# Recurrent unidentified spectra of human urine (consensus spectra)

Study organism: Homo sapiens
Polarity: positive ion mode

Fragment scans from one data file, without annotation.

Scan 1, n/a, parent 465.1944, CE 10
strong (>30%): 465.1942

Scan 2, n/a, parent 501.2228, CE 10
strong (>30%): 501.2224

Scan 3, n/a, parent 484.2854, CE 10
strong (>30%): 484.2852
weak (<5%): 466.2741

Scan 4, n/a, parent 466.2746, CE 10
strong (>30%): 466.2745

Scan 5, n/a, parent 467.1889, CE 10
strong (>30%): 467.1885

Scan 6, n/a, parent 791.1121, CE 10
strong (>30%): 464.0155 693.1441
medium (5-30%): 694.1476
weak (<5%): 465.0186

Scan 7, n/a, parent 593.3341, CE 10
strong (>30%): 593.3330

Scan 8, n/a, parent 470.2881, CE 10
strong (>30%): 470.2879

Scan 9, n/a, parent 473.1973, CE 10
strong (>30%): 473.1970

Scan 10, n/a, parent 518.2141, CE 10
strong (>30%): 518.2136
weak (<5%): 324.1709

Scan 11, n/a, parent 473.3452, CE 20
strong (>30%): 473.3451

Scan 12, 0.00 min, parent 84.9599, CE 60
strong (>30%): 56.9649

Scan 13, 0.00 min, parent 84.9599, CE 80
strong (>30%): 56.9649

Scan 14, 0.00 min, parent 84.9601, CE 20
strong (>30%): 56.9650 84.9600

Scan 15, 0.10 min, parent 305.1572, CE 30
strong (>30%): 305.1570
weak (<5%): 52.9383 63.8848 65.8832 84.9595 109.1011 112.0159 118.9074 131.0851 134.0783 147.1168 149.1322 161.1520 170.0250 178.2268 178.9025 181.1275 259.2418 262.9279 263.9120 279.9210 281.9051 285.8284 295.3223

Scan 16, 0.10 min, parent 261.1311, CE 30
strong (>30%): 261.1310
weak (<5%): 57.0699 84.9597 96.0684 107.9638 109.0760 118.0652 120.0811 122.0798 126.1602 134.8742 155.0702 159.1182 162.9523 169.1750 175.9080 178.2263 183.0471 189.1218 200.9920 201.0084 217.1169 218.9793 219.0024 219.8981 234.9059 237.8769 237.9900 238.8759 243.1164 250.0351 250.1438 250.9009

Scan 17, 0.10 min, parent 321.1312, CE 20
strong (>30%): 321.1318
medium (5-30%): 98.9843 297.8684
weak (<5%): 119.8561 164.1055 180.1177 200.8676 212.9939 231.9908 242.8538 257.2275 276.0221 282.9265

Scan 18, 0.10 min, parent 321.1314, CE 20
strong (>30%): 321.1319
medium (5-30%): 98.9844
weak (<5%): 75.0597 113.0331 123.1173 128.1050 162.1107 167.0470 170.9769 275.2377 297.8672 298.0082 303.2336 310.2664

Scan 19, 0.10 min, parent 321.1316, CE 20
strong (>30%): 321.1320
medium (5-30%): 98.9845 297.8672
weak (<5%): 72.9663 169.9296 264.8691 285.0623 288.3063

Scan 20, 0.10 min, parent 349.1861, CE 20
strong (>30%): 349.1840
weak (<5%): 58.0592 63.0430 83.0861 103.9062 131.9826 172.9245 227.8455 250.8771 274.7697 325.8624 326.8611

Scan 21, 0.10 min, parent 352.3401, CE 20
strong (>30%): 93.0370 329.3241
medium (5-30%): 73.0469 75.0264 77.0418 91.0578 105.0735 111.1169 119.0886 145.1047 175.1516 203.1827 311.3138 352.3404
weak (<5%): 97.1013 259.2458

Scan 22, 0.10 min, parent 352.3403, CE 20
strong (>30%): 329.3240
medium (5-30%): 64.0836 73.0470 75.0262 77.0420 79.0210 91.0576 93.0371 97.1015 105.0733 119.0894 133.1045 157.8305 175.1514 181.1219 231.2135 259.2460 311.3138 323.8282 352.3406
weak (<5%): 87.0623

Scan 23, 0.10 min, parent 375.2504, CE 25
strong (>30%): 375.2504
medium (5-30%): 333.8513
weak (<5%): 61.0377 80.9459 83.0196 90.9746 230.9155 232.9269 234.9314 245.9234 250.9375 254.8873 264.8721 282.8825 284.8891 287.8849 303.8596 305.8565 315.0530 315.8408 329.8684 347.8576 347.8779 351.8256 365.8677

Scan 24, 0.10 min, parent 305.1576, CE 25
strong (>30%): 305.1574
weak (<5%): 253.8810 259.2424

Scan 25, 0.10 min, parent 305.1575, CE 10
strong (>30%): 305.1573
weak (<5%): 259.2421 276.8970 281.8757 286.9085

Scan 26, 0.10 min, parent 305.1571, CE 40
strong (>30%): 305.1569
medium (5-30%): 81.0698 84.9596 92.1252 94.1326 95.0853 102.9704 109.1013 158.9873 163.8862 183.1209 191.8799 218.9291 226.8932 243.9006 259.2400
weak (<5%): 75.9375 147.1174 153.8797 254.9255

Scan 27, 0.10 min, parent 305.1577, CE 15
strong (>30%): 305.1574
weak (<5%): 259.2423 262.9280

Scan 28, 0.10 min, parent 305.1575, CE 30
strong (>30%): 305.1573
weak (<5%): 84.9597 109.1012 191.8804 253.8813 259.2421 281.9055

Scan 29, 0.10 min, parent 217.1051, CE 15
strong (>30%): 217.1051
weak (<5%): 74.0967 118.0488 129.0701 155.0705 172.9998 173.0810 191.0101 193.9476 194.9437

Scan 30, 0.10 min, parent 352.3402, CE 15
strong (>30%): 329.3240 352.3400
medium (5-30%): 93.0369
weak (<5%): 91.0576 145.1047
